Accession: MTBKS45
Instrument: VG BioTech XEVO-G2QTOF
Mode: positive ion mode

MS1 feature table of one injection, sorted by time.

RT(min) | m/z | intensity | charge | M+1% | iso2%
0.07 | 159.968 | 5.3e2 | - | - | -
0.09 | 184.986 | 4.8e2 | - | - | -
0.12 | 159.967 | 4.0e2 | - | - | -
0.14 | 118.944 | 3.5e2 | - | - | -
0.14 | 241.887 | 3.3e2 | - | - | -
0.15 | 145.930 | 4.9e2 | - | - | -
0.15 | 142.961 | 4.3e2 | - | - | -
0.16 | 158.003 | 3.7e2 | - | - | -
0.18 | 145.955 | 3.8e2 | - | - | -
0.19 | 156.967 | 3.6e2 | - | - | -
0.19 | 142.961 | 3.7e2 | - | - | -
0.20 | 159.967 | 5.3e2 | - | - | -
0.25 | 117.936 | 4.8e2 | - | - | -
0.25 | 118.944 | 4.3e2 | - | - | -
0.25 | 96.961 | 5.1e2 | - | - | -
0.26 | 143.958 | 7.3e2 | - | - | -
0.26 | 159.971 | 3.5e2 | - | - | -
0.29 | 97.970 | 5.5e2 | - | - | -
0.29 | 171.151 | 4.3e2 | - | - | -
0.29 | 182.962 | 3.4e2 | - | - | -
0.30 | 139.965 | 4.0e2 | - | - | -
0.31 | 182.986 | 6.0e2 | - | - | -
0.31 | 143.963 | 5.0e2 | - | - | -
0.31 | 118.943 | 3.5e2 | - | - | -
0.32 | 96.962 | 4.5e2 | - | - | -
0.32 | 159.970 | 4.1e2 | - | - | -
0.32 | 142.962 | 3.7e2 | - | - | -
0.33 | 184.988 | 4.1e2 | - | - | -
0.35 | 159.967 | 4.9e2 | - | - | -
0.35 | 182.962 | 3.8e2 | - | - | -
0.36 | 139.965 | 4.9e2 | - | - | -
0.37 | 118.944 | 3.5e2 | - | - | -
0.39 | 118.944 | 3.7e2 | - | - | -
0.42 | 163.940 | 5.3e2 | - | - | -
0.43 | 117.938 | 3.6e2 | - | - | -
0.45 | 142.962 | 4.1e2 | - | - | -
0.45 | 145.955 | 3.7e2 | - | - | -
0.45 | 159.962 | 3.6e2 | - | - | -
0.45 | 117.935 | 5.4e2 | - | - | -
0.47 | 156.968 | 3.6e2 | - | - | -
0.48 | 171.153 | 3.5e2 | - | - | -
0.48 | 159.969 | 5.2e2 | - | - | -
0.48 | 163.939 | 4.9e2 | - | - | -
0.48 | 139.963 | 3.9e2 | - | - | -
0.51 | 142.962 | 3.6e2 | - | - | -
0.52 | 171.151 | 3.9e2 | - | - | -
0.52 | 158.004 | 4.0e2 | - | - | -
0.53 | 163.941 | 6.3e2 | - | - | -
0.53 | 184.988 | 3.9e2 | - | - | -
0.57 | 142.961 | 4.4e2 | - | - | -
0.57 | 145.956 | 4.1e2 | - | - | -
0.57 | 111.021 | 3.5e2 | - | - | -
0.60 | 163.941 | 5.3e2 | - | - | -
0.61 | 96.962 | 4.3e2 | - | - | -
0.62 | 184.984 | 3.4e2 | - | - | -
0.63 | 145.931 | 5.1e2 | - | - | -
0.65 | 139.964 | 3.9e2 | - | - | -
0.65 | 163.943 | 4.6e2 | 1 | 13 | -
0.65 | 117.936 | 5.1e2 | - | - | -
0.65 | 143.960 | 7.7e2 | - | - | -
0.65 | 182.986 | 5.2e2 | - | - | -
0.67 | 159.969 | 4.5e2 | - | - | -
0.67 | 142.962 | 3.6e2 | - | - | -
0.67 | 118.941 | 4.1e2 | - | - | -
0.67 | 96.962 | 4.3e2 | - | - | -
0.67 | 184.986 | 3.9e2 | - | - | -
0.68 | 163.941 | 4.5e2 | - | - | -
0.69 | 219.901 | 4.3e2 | - | - | -
0.69 | 112.113 | 5.8e2 | - | - | -
0.70 | 247.895 | 5.3e2 | - | - | -
0.70 | 230.892 | 7.5e2 | - | - | -
0.70 | 152.037 | 6.0e2 | - | - | -
0.70 | 400.901 | 3.5e2 | - | - | -
0.71 | 147.168 | 4.5e2 | - | - | -
0.71 | 203.971 | 3.8e2 | - | - | -
0.71 | 330.902 | 6.7e2 | - | - | -
0.71 | 590.818 | 6.0e2 | - | - | -
0.71 | 427.908 | 4.9e2 | - | - | -
0.71 | 82.014 | 3.8e2 | - | - | -
0.71 | 300.903 | 3.7e2 | - | - | -
0.71 | 429.852 | 6.4e2 | - | - | -
0.71 | 400.913 | 5.0e2 | - | - | -
0.71 | 220.948 | 3.7e2 | - | - | -
0.71 | 604.804 | 3.5e2 | - | - | -
0.72 | 718.787 | 4.2e2 | - | - | -
0.72 | 88.953 | 4.7e2 | - | - | -
0.72 | 399.906 | 7.6e2 | - | - | -
0.72 | 430.854 | 6.9e2 | - | - | -
0.72 | 596.802 | 5.6e2 | - | - | -
0.72 | 238.885 | 5.3e2 | - | - | -
0.72 | 186.921 | 4.0e2 | - | - | -
0.72 | 645.809 | 4.0e2 | - | - | -
0.72 | 542.885 | 3.3e2 | - | - | -
0.72 | 346.911 | 6.9e2 | - | - | -
0.72 | 300.906 | 5.9e2 | - | - | -
0.72 | 203.973 | 5.7e2 | - | - | -
0.72 | 348.870 | 4.6e2 | - | - | -
0.72 | 413.874 | 3.8e2 | - | - | -
0.72 | 604.792 | 8.3e2 | - | - | -
0.72 | 400.906 | 7.6e2 | - | - | -
